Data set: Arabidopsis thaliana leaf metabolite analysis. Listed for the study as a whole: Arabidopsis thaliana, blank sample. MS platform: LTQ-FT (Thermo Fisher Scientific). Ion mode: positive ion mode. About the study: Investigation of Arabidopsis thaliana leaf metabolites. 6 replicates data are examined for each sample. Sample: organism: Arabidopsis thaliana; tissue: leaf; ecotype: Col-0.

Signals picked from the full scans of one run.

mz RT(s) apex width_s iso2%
610.295 2196 1.2e4 13 -
1162.558 2198 3.1e4 7 -
310.001 2198 2.0e4 5 -
609.293 2200 1.5e4 6 -
309.004 2200 1.4e4 40 -
609.264 2200 1.3e4 20 -
607.264 2202 1.7e4 7 -
378.039 2205 2.3e4 7 -
308.003 2205 1.9e4 14 -
1125.628 2205 1.7e4 12 -
236.185 2207 8.7e3 13 -
310.000 2208 1.6e4 8 -
249.206 2211 2.2e4 12 -
810.889 2212 1.0e4 5 -
1101.239 2214 2.4e4 4 -
1125.630 2216 1.4e4 13 -
378.039 2217 1.6e4 12 -
811.919 2222 2.6e4 12 -
607.265 2223 1.3e4 10 -
372.129 2223 1.6e4 7 -
236.184 2225 3.5e4 24 -
1120.728 2225 1.4e4 7 -
540.612 2226 2.0e4 21 -
376.031 2226 1.1e4 7 -
311.995 2227 2.7e4 20 -
271.188 2227 1.7e4 16 -
235.184 2227 9.6e3 5 -
249.206 2228 1.7e4 8 -
1253.530 2229 1.4e4 7 -
594.348 2230 2.0e4 5 -
1140.655 2230 1.9e4 55 -
599.304 2231 1.8e4 6 -
1191.595 2234 1.2e4 6 -
810.886 2237 8.1e3 4 -
609.264 2238 1.2e4 15 -
454.191 2241 1.8e4 6 -
311.001 2242 1.4e4 10 -
307.995 2242 8.7e3 8 -
1176.573 2244 3.1e4 9 -
953.437 2248 2.1e4 20 -
1114.483 2250 2.1e4 10 -
810.388 2250 1.4e4 5 -
1115.486 2253 1.7e4 7 -
1190.591 2253 1.4e4 5 -
376.031 2253 1.3e4 10 -
311.995 2255 3.0e4 24 -
1117.545 2255 2.6e4 9 -
1136.519 2255 1.9e4 6 -
1204.569 2255 1.8e4 9 -
1140.654 2256 2.4e4 16 -
810.889 2256 1.4e4 16 -
236.184 2260 3.6e4 19 -
1123.514 2260 6.5e3 6 -
461.144 2266 3.4e4 5 -
1101.444 2267 2.8e4 7 -
1120.728 2267 2.0e4 38 -
1176.573 2268 2.6e4 10 -
810.386 2268 1.1e4 16 -
1124.771 2269 1.0e4 9 -
609.264 2271 1.4e4 21 -
1102.647 2274 1.0e4 16 -
376.041 2274 2.2e4 12 -
378.039 2274 1.6e4 14 -
378.028 2274 9.6e3 12 -
309.004 2276 1.5e4 35 -
1160.579 2278 2.1e4 7 -
1175.561 2279 9.9e3 7 -
953.437 2280 1.8e4 6 -
1133.550 2281 2.7e4 7 -
378.021 2281 7.9e3 5 -
569.294 2282 1.4e4 5 -
311.995 2283 3.3e4 34 -
1204.568 2283 2.0e4 9 -
1103.703 2284 3.3e4 80 -
1253.532 2284 2.0e4 7 -
795.332 2284 3.3e4 5 -
1173.521 2284 2.4e4 5 -
609.264 2284 1.1e4 10 -
1101.644 2284 1.0e4 6 -
1116.552 2285 1.9e4 4 -
609.290 2286 1.8e4 6 -
1096.525 2289 2.3e4 11 -
610.293 2289 1.1e4 11 -
1175.561 2296 1.9e4 14 -
1204.606 2297 1.9e4 13 -
309.004 2297 1.6e4 27 -
1148.570 2304 1.4e4 7 -
249.206 2304 1.6e4 15 -
379.039 2305 2.9e4 33 -
528.180 2306 2.0e4 13 -
1232.595 2307 1.5e4 6 -
1125.629 2307 1.3e4 17 -
1156.493 2310 1.0e4 12 -
1082.547 2311 3.6e4 9 -
236.184 2315 3.4e4 13 -
308.003 2315 1.7e4 64 -
540.946 2316 2.4e4 10 -
609.264 2316 8.8e3 16 -
1174.558 2317 3.5e4 11 -
1160.578 2317 3.4e4 12 -
1120.728 2319 1.4e4 12 -
1147.565 2321 3.8e4 17 -
1139.652 2321 3.4e4 8 -
1161.581 2321 2.1e4 7 -
811.919 2322 2.2e4 12 -
309.004 2322 1.6e4 13 -
1174.592 2325 1.9e4 9 -
1140.655 2325 1.5e4 17 -
1101.739 2327 7.8e3 10 -
271.188 2329 1.6e4 17 -
546.327 2330 3.5e4 9 -
607.264 2330 8.2e3 5 -
511.290 2331 2.3e4 9 -
236.184 2333 3.5e4 11 -
1174.591 2334 2.0e4 4 -
378.039 2339 1.7e4 15 -
1125.631 2339 1.3e4 16 -
1101.643 2339 1.3e4 27 -
1130.570 2341 1.5e4 15 -
309.004 2341 1.4e4 24 -
1140.654 2342 2.1e4 12 -
1174.561 2342 1.9e4 13 -
377.041 2344 2.5e4 15 -
1175.597 2345 1.2e4 5 -
376.042 2346 1.8e4 14 -
540.946 2348 3.1e4 19 -
271.188 2349 1.4e4 13 -
1125.631 2349 1.1e4 27 -
307.996 2350 7.2e3 5 -
1175.568 2352 1.1e4 5 -
482.223 2354 3.1e4 5 -
607.266 2354 1.2e4 5 -
236.184 2355 3.0e4 7 -
378.039 2355 1.6e4 5 -
482.223 2357 1.9e4 5 -
380.036 2357 7.1e3 7 -
810.387 2360 1.1e4 5 -
1174.593 2361 2.9e4 14 -
271.188 2362 1.5e4 15 -
377.041 2363 2.3e4 10 -
378.028 2364 1.2e4 19 -
1128.497 2364 1.1e4 15 -
249.206 2364 1.4e4 9 -
311.995 2365 3.2e4 25 -
1140.655 2367 2.0e4 15 -
249.206 2369 1.2e4 6 -
1189.576 2371 2.8e4 11 -
1174.560 2371 1.5e4 11 -
610.267 2372 9.5e3 5 -
236.184 2374 3.1e4 10 -
311.995 2376 3.5e4 11 -
1124.627 2376 3.3e4 108 -
311.995 2387 2.8e4 6 -
811.919 2389 2.0e4 8 -
1125.630 2393 1.6e4 26 -
1174.593 2394 2.2e4 7 -
447.186 2394 3.2e4 5 -
967.333 2394 2.9e4 5 -
335.061 2394 2.7e4 6 -
1042.509 2394 2.3e4 5 -
482.229 2394 2.1e4 5 -
1216.568 2394 2.1e4 6 -
378.039 2398 1.7e4 17 -
271.188 2402 1.0e4 6 -
236.184 2404 3.1e4 14 -
609.264 2405 1.1e4 11 -
311.001 2407 1.5e4 15 -
1158.587 2407 1.4e4 13 -
1127.694 2408 1.3e4 13 -
541.281 2410 1.2e4 5 -
377.041 2411 2.4e4 25 -
496.239 2413 1.3e4 5 -
1160.578 2414 3.4e4 5 -
380.032 2415 3.6e4 53 -
236.184 2417 3.0e4 10 -
310.000 2417 2.3e4 28 -
271.188 2417 1.7e4 26 -
1123.579 2417 8.9e3 11 -
378.039 2418 1.6e4 10 -
311.995 2419 3.0e4 44 -
1202.586 2419 1.2e4 9 -
236.184 2420 3.0e4 5 -
376.032 2423 9.0e3 6 -
1161.584 2425 1.6e4 5 -
1139.651 2430 2.8e4 86 -
378.028 2432 1.1e4 13 -
811.920 2433 1.9e4 13 -
309.004 2433 1.5e4 21 -
236.184 2434 2.5e4 14 -
309.994 2439 1.1e4 16 -
1101.643 2441 7.9e3 5 -
1160.578 2442 1.8e4 15 -
271.188 2442 1.5e4 28 -
236.184 2444 3.6e4 15 -
378.039 2447 1.4e4 10 -
377.041 2448 2.3e4 37 -
833.467 2448 1.6e4 17 -
1188.574 2449 3.6e4 8 -
1101.643 2449 1.0e4 8 -
236.185 2449 9.7e3 6 -
1119.725 2451 3.5e4 74 -
309.004 2451 1.5e4 24 -
376.042 2452 1.7e4 19 -
308.005 2454 1.0e4 10 -
496.239 2455 2.3e4 21 -
1140.655 2455 2.0e4 15 -
310.000 2455 2.0e4 6 -
1120.729 2455 1.6e4 16 -
828.511 2458 1.6e4 17 -
609.264 2461 8.0e3 5 -
310.005 2461 6.8e3 21 -
376.031 2463 8.1e3 14 -
810.385 2463 7.9e3 22 -
1188.609 2464 1.3e4 14 -
236.184 2465 3.8e4 22 -
271.188 2467 1.3e4 5 -
1102.736 2468 8.0e3 8 -
309.993 2468 7.8e3 12 -
1216.605 2469 2.4e4 16 -
609.264 2475 1.2e4 15 -
378.028 2475 7.2e3 8 -
309.004 2476 1.4e4 7 -
1101.644 2477 1.1e4 19 -
311.997 2477 8.3e3 7 -
236.184 2478 3.1e4 18 -
611.286 2479 1.1e4 7 -
376.031 2479 6.5e3 6 -
234.097 2480 2.0e4 8 -
235.177 2482 2.0e4 67 -
234.100 2484 1.6e4 6 -
811.920 2485 1.8e4 25 -
380.032 2487 3.6e4 58 -
810.387 2488 7.7e3 8 -
1123.787 2489 8.3e3 7 -
540.947 2491 3.1e4 11 -
271.188 2491 1.4e4 21 -
379.038 2492 2.0e4 94 -
311.995 2493 3.0e4 54 -
1104.703 2493 1.2e4 6 -
1101.730 2493 1.0e4 9 -
609.264 2494 8.8e3 6 -
309.004 2498 1.6e4 17 -
236.184 2499 3.4e4 16 -
378.039 2499 1.6e4 11 -
376.031 2502 1.0e4 18 -
810.943 2504 7.6e3 5 -
607.265 2506 1.3e4 15 -
1127.692 2506 8.5e3 5 -
810.387 2507 1.1e4 10 -
236.186 2511 6.2e3 6 -
1101.643 2512 1.3e4 19 -
609.294 2517 1.2e4 7 -
810.387 2517 9.6e3 14 -
1127.693 2519 1.0e4 9 -
828.511 2520 1.3e4 8 -
849.460 2521 1.3e4 5 -
1123.584 2521 7.4e3 6 -
844.505 2522 2.0e4 5 -
541.281 2522 1.1e4 4 -
540.621 2523 8.0e3 9 -
1109.663 2524 8.7e3 10 -
311.995 2527 2.7e4 16 -
607.265 2528 1.0e4 15 -
311.996 2532 1.8e4 11 -
609.263 2532 9.6e3 4 -
378.039 2533 1.4e4 13 -
311.001 2534 1.5e4 27 -
611.286 2534 1.1e4 9 -
1101.644 2536 1.1e4 39 -
376.042 2538 1.6e4 7 -
311.995 2550 3.5e4 29 -
376.041 2551 1.3e4 10 -
378.039 2552 1.4e4 5 -
376.032 2552 8.9e3 7 -
307.996 2552 7.7e3 13 -
611.394 2555 1.4e4 5 -
629.405 2556 2.8e4 10 -
773.447 2556 2.2e4 8 -
844.504 2557 1.4e4 7 -
607.265 2557 1.1e4 9 -
810.471 2559 9.0e3 10 -
1140.656 2559 1.8e4 6 -
888.531 2559 1.3e4 6 -
1120.731 2563 9.1e3 10 -
1125.631 2565 1.4e4 67 -
810.388 2565 1.1e4 19 -
379.038 2568 2.1e4 30 -
249.206 2568 1.3e4 6 -
609.264 2568 8.1e3 8 -
235.182 2569 3.5e4 10 -
311.995 2571 2.9e4 19 -
235.177 2572 1.8e4 17 -
249.206 2573 2.3e4 5 -
540.612 2579 3.3e4 14 -
309.004 2579 1.3e4 35 -
378.028 2579 1.0e4 13 -
611.287 2580 1.2e4 9 -
311.001 2583 1.0e4 13 -
249.206 2585 2.7e4 5 -
861.497 2586 1.5e4 20 -
609.263 2587 1.2e4 13 -
235.182 2588 3.3e4 4 -
1120.732 2588 9.9e3 5 -
310.001 2590 1.1e4 11 -
236.184 2593 2.4e4 6 -
856.542 2593 1.6e4 16 -
236.184 2596 2.5e4 10 -
378.039 2598 1.1e4 9 -
858.519 2598 1.1e4 4 -
311.995 2600 2.4e4 15 -
540.947 2600 2.4e4 10 -
953.433 2601 1.6e4 8 -
236.185 2604 2.3e4 8 -
847.483 2604 1.1e4 8 -
1101.643 2606 9.4e3 17 -
236.184 2608 3.1e4 22 -
607.265 2609 8.8e3 12 -
378.044 2610 1.0e4 9 -
809.468 2611 3.1e4 8 -
309.004 2611 1.4e4 5 -
647.415 2611 1.1e4 5 -
307.996 2611 8.2e3 11 -
540.947 2616 2.3e4 26 -
609.264 2619 9.9e3 25 -
376.042 2621 1.7e4 28 -
311.995 2622 2.8e4 22 -
309.004 2623 1.5e4 29 -
307.996 2623 7.9e3 21 -
309.993 2623 6.5e3 8 -
235.184 2624 7.5e3 13 -
236.184 2626 3.2e4 16 -
811.919 2626 2.2e4 10 -
810.388 2629 6.3e3 9 -
541.281 2635 1.1e4 6 -
311.995 2636 3.0e4 16 -
858.521 2639 3.3e4 9 -
863.477 2640 2.6e4 12 -
235.183 2641 2.7e4 5 -
377.041 2642 1.9e4 91 -
311.995 2644 2.1e4 6 -
953.429 2646 2.0e4 19 -
810.387 2646 1.0e4 15 -
376.041 2650 1.5e4 12 -
311.001 2651 1.7e4 55 -
307.996 2651 9.4e3 15 -
236.185 2653 1.4e4 11 -
1104.707 2654 1.0e4 7 -
886.517 2661 1.5e4 8 -
310.000 2661 1.4e4 12 -
891.471 2661 1.4e4 6 -
376.042 2662 1.5e4 14 -
1101.645 2665 9.3e3 12 -
311.997 2666 7.7e3 5 -
376.031 2667 5.2e3 5 -
235.183 2669 3.3e4 5 -
873.461 2675 1.7e4 5 -
661.431 2676 1.2e4 12 -
863.476 2677 1.5e4 16 -
953.427 2678 1.7e4 10 -
611.394 2678 1.6e4 11 -
891.471 2678 1.0e4 5 -
236.184 2680 3.7e4 5 -
545.347 2682 1.7e4 5 -
729.382 2682 1.6e4 17 -
1119.726 2683 2.7e4 30 -
376.042 2683 1.4e4 4 -
540.612 2684 2.5e4 22 -
854.526 2685 2.2e4 10 -
1125.629 2685 1.7e4 6 -
1120.725 2686 9.4e3 7 -
308.003 2688 1.6e4 42 -
1101.643 2689 7.6e3 18 -
376.042 2691 1.2e4 16 -
236.184 2692 3.0e4 9 -
1120.729 2693 1.2e4 12 -
376.031 2693 9.2e3 16 -
1254.534 2696 1.2e4 6 -
1123.771 2696 8.0e3 16 -
859.481 2697 2.4e4 18 -
607.265 2699 1.2e4 22 -
615.499 2699 1.0e4 5 -
811.917 2700 1.3e4 8 -
378.039 2700 1.0e4 5 -
311.995 2706 3.5e4 47 -
863.477 2706 1.1e4 8 -
311.001 2707 1.2e4 4 -
310.000 2708 1.5e4 10 -
376.041 2713 1.4e4 12 -
379.038 2715 1.6e4 18 -
378.039 2716 1.1e4 8 -
311.001 2718 1.5e4 8 -
631.420 2718 1.8e4 8 -
613.410 2719 1.9e4 9 -
953.437 2721 1.4e4 5 -
811.503 2722 1.8e4 9 -
793.473 2722 1.4e4 9 -
1175.621 2723 8.8e3 5 -
307.996 2726 7.9e3 9 -
607.264 2727 1.2e4 22 -
378.028 2727 7.7e3 6 -
